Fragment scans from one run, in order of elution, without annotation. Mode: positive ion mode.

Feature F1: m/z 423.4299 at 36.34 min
- 5-30%: 123.0806	350.3507	377.4671	387.4196	406.3773
- 30-100%: 99.0792	140.1111	155.1310	367.3207	405.3943

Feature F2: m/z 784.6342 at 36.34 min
- 5-30%: 120.9659	305.1301	473.3166	577.5170	599.4973
- 30-100%: 184.0730	207.9978	312.3250	361.1917	417.2545

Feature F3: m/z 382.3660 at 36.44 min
- 5-30%: 114.0909	284.3304	312.3252	322.3457	340.3556	354.3720	364.3565
- 30-100%: 282.3147	323.3299	382.3712

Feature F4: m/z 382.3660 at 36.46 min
- 5-30%: 270.3051	282.3122	322.3662	324.3876	327.0494	365.3220
- 30-100%: 284.3329	323.3401	354.4043	364.3628

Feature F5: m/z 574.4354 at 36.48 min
- 5-30%: 473.4173	516.5249
- 30-100%: 227.1650	228.2323	255.2434	256.2516	529.4246	556.4981	557.5496	565.5145

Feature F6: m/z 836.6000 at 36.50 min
- 0-5%: 255.1903	487.3176
- 5-30%: 819.5894
- 30-100%: 227.2058	651.5641

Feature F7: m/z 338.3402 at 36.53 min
- 0-5%: 184.1805	198.2287	226.2460	240.2520	254.2739	268.2946	282.3141
- 30-100%: 303.3280	321.3505

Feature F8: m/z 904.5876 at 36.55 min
- 5-30%: 309.3763	600.2709	785.0735	819.7025	845.7337
- 30-100%: 287.0092	645.6265	869.6813	886.7134	887.8210

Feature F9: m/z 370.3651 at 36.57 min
- 0-5%: 324.3527	325.3499	342.3369
- 5-30%: 296.2979	335.3738	353.2986
- 30-100%: 314.3544	352.3670

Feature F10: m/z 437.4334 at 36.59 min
- 5-30%: 125.1322	149.1322	165.1634
- 30-100%: 95.0850	97.1007	109.1008	111.1164	123.1165	137.1322	151.1478

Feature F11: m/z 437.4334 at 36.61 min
- 5-30%: 111.0837
- 30-100%: 109.0971	123.1148	125.0921	137.0987	151.1432	165.1436	193.1905	401.4250	419.3690

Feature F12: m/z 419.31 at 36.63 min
- 0-5%: 109.1007	123.1167	167.0323
- 5-30%: 307.1362	362.1958	363.1980
- 30-100%: 149.0231

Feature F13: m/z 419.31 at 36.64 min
- 5-30%: 71.0703	85.1051	113.1420	261.1067	289.0985	293.1462	363.1629	401.3276
- 30-100%: 127.1083	275.0670

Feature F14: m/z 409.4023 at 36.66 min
- 5-30%: 125.1322	149.1321
- 30-100%: 95.0850	97.1007	109.1008	111.1165	123.1166	137.1322	151.1478	165.1634

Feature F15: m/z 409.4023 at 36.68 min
- 5-30%: 109.0719	111.1082	123.0740	125.1028	137.1014	151.1035	165.1828	193.1605	373.3808
- 30-100%: 391.3523

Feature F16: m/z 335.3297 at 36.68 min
- 5-30%: 95.0851	109.1008	111.1165	123.1165	125.0958	149.1322	167.1428	191.1791	317.3202
- 30-100%: 335.3301

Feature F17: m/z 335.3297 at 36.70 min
- 5-30%: 95.1300	97.1201	109.1151	111.0762	123.0961	125.1271	177.1078
- 30-100%: 167.1070	191.1606	317.3424

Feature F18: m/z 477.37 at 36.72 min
- 5-30%: 109.1425	123.1334	151.1230	193.1681	420.3388	421.3556	441.4260	458.8840	460.4498
- 30-100%: 459.4936

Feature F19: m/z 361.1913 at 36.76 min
- 5-30%: 249.0669
- 30-100%: 305.1293	361.1918

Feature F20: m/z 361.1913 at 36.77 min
- 0-5%: 249.0941	306.1581
- 30-100%: 305.1502

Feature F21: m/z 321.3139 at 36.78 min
- 0-5%: 121.1009	149.1321
- 5-30%: 95.0851	97.1007	109.1009	111.1165	123.1166	135.1166	303.3042
- 30-100%: 321.3143

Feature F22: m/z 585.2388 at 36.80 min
- 0-5%: 475.2693	529.3474	568.6684
- 5-30%: 211.1573	339.9976	566.7503
- 30-100%: 568.0432

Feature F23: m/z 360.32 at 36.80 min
- 30-100%: 249.0671	305.1294	360.3235

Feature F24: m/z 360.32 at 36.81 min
- 0-5%: 249.0867
- 30-100%: 305.1425

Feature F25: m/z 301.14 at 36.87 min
- 0-5%: 240.2314	272.2576	273.2599	282.3143
- 30-100%: 301.1402

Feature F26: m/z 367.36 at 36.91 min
- 5-30%: 109.1048	111.0985	123.1207	125.1040	137.1137	151.1536	191.2004
- 30-100%: 331.3601	349.3471	367.3561

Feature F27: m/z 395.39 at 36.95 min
- 5-30%: 109.1452	123.0920	125.1275	151.1523	165.1586	191.1706	249.2677	359.3363	378.4001
- 30-100%: 377.3531

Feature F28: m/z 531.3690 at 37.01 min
- 5-30%: 403.3007	443.4229	457.4164	473.3023	486.5134	488.3453	512.5671	514.4442
- 30-100%: 475.1854	513.4242

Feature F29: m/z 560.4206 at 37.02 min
- 5-30%: 420.3657	502.4699	514.4650	517.4183	541.5178
- 30-100%: 473.2964	476.3878	515.4573	542.5710	543.4407

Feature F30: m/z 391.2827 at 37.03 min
- 5-30%: 113.1183	167.0418	261.0733	373.3591
- 30-100%: 149.0518	279.1309

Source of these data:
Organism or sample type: Homo sapiens
Acquired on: LTQ Orbitrap Velos
Run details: treatment: icMERS-CoV infection; extract: MPLEx chloroform phase (lipids); time: 0 h; method: lipidomics, positive mode, HSS T3 column, LTQ Orbitrap Velos; material: primary human microvascular endothelial cells
Dataset: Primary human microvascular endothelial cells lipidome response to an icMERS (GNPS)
